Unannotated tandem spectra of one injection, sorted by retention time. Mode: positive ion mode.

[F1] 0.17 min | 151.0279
<peaks>
64.9318(49)
89.0598(146)
89.0625(292)
123.0812(97)
133.1055(97)
134.0625(97)
151.0249(536)
151.0284(999)
</peaks>

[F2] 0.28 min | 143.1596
<peaks>
59.0628(123)
82.9998(123)
84.0807(123)
84.0845(190)
101.0095(123)
101.1061(123)
101.1118(313)
143.1569(999)
</peaks>

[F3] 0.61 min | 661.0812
<peaks>
369.0200(49)
503.1653(49)
598.9399(49)
600.8085(49)
600.8640(49)
600.9367(49)
600.9713(49)
601.0371(49)
661.0777(651)
661.0850(999)
</peaks>

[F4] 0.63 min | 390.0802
<peaks>
59.0599(51)
331.0274(160)
331.0351(525)
331.0403(525)
331.0454(999)
355.0650(103)
373.2221(51)
390.0776(366)
</peaks>

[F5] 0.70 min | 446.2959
<peaks>
59.0630(54)
147.1021(109)
342.0297(109)
429.2619(168)
429.2707(168)
429.2766(168)
446.2918(999)
</peaks>

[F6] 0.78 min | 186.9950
<peaks>
88.0190(168)
104.9885(445)
104.9943(668)
145.9238(109)
186.9914(554)
186.9953(999)
</peaks>

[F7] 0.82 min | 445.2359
<peaks>
59.0620(103)
341.0120(103)
429.0841(211)
445.2306(999)
445.2366(366)
</peaks>

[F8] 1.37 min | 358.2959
<peaks>
256.9575(75)
298.9506(75)
341.0816(308)
341.0868(421)
341.0920(654)
341.0999(346)
341.2617(75)
341.2982(75)
358.2908(616)
358.2962(999)
</peaks>

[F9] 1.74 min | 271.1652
<peaks>
55.0560(999)
57.0702(999)
</peaks>

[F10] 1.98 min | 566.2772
<peaks>
130.1633(57)
240.0967(57)
479.1501(57)
484.8825(57)
492.2934(57)
494.3112(57)
504.8461(57)
506.2502(57)
566.2753(769)
566.2820(999)
</peaks>

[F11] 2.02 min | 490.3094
<peaks>
88.1157(95)
104.1029(95)
249.1274(95)
321.9213(95)
348.9229(95)
428.9132(95)
431.2162(295)
473.2576(190)
490.3105(999)
</peaks>

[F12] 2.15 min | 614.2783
<peaks>
89.0641(196)
597.4604(999)
614.2748(999)
</peaks>

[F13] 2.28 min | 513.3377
<peaks>
184.0698(42)
340.8335(42)
435.1240(42)
442.3865(42)
451.8690(42)
453.0080(42)
496.4078(85)
513.3312(999)
513.3376(565)
513.3441(825)
</peaks>

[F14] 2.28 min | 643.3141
<peaks>
127.9914(57)
544.3244(408)
544.3409(235)
583.3055(115)
643.3132(999)
</peaks>

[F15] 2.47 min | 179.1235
<peaks>
58.0717(54)
59.0502(54)
72.0448(54)
72.0520(54)
73.0654(54)
79.9535(54)
89.0562(54)
179.1199(777)
179.1237(999)
179.1275(608)
</peaks>

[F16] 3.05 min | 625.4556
<peaks>
59.0610(33)
104.1060(65)
522.3454(102)
522.3583(102)
595.3088(65)
625.4484(999)
625.4626(865)
</peaks>

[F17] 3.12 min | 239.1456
<peaks>
84.0823(46)
89.0588(46)
89.0655(71)
133.0829(46)
133.0861(94)
133.0894(94)
155.0836(71)
163.0790(46)
169.0986(46)
239.1456(999)
</peaks>

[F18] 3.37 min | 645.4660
<peaks>
482.3619(168)
636.9541(168)
645.4583(668)
645.4691(999)
</peaks>

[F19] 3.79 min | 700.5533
<peaks>
683.5272(46)
700.5462(923)
700.5574(999)
</peaks>

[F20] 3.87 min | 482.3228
<peaks>
341.2857(86)
341.2988(509)
341.3040(451)
341.3118(340)
341.3170(282)
465.3738(86)
465.3860(113)
482.3195(999)
</peaks>

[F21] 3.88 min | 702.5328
<peaks>
88.1079(69)
639.4144(69)
640.2114(69)
640.5367(69)
642.3402(69)
643.0638(69)
650.8766(69)
671.8705(69)
702.5288(999)
702.5400(853)
</peaks>

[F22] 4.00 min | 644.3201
<peaks>
223.2077(54)
546.3409(168)
562.3245(168)
644.3105(554)
644.3213(999)
</peaks>

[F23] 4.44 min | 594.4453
<peaks>
120.9680(44)
385.3596(89)
559.4509(89)
577.4625(89)
577.4862(138)
585.9099(89)
585.9373(182)
594.4462(999)
594.4531(679)
</peaks>

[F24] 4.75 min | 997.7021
<peaks>
413.2898(53)
762.0076(53)
876.1001(53)
901.1088(53)
901.1851(53)
904.6664(53)
910.2676(53)
925.8073(53)
997.6978(999)
997.7156(489)
</peaks>

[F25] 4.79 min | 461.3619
<peaks>
177.1191(178)
443.2258(178)
444.3389(178)
452.8405(276)
452.8555(633)
452.8645(276)
453.3427(276)
459.2733(178)
461.3619(820)
461.3680(999)
</peaks>

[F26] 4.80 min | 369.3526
<peaks>
59.0642(85)
175.1446(85)
203.1777(85)
369.3534(999)
</peaks>

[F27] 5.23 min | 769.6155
<peaks>
769.5287(152)
769.5366(189)
769.5523(266)
769.5601(307)
769.5679(115)
769.5797(462)
769.5954(618)
769.6032(999)
769.6229(533)
769.6542(152)
</peaks>

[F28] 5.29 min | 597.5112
<peaks>
59.0663(61)
580.4979(121)
597.5121(999)
</peaks>

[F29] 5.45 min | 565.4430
<peaks>
59.0640(44)
565.4380(999)
</peaks>

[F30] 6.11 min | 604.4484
<peaks>
88.1133(134)
604.4437(999)
604.4542(776)
</peaks>

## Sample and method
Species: Homo sapiens
Preparation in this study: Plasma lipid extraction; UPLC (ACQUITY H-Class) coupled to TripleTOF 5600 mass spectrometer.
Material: plasma
Project: Comparable plasma lipid changes in patients with high-grade cervical intraepithelial neoplasia and patients with cervical cancer
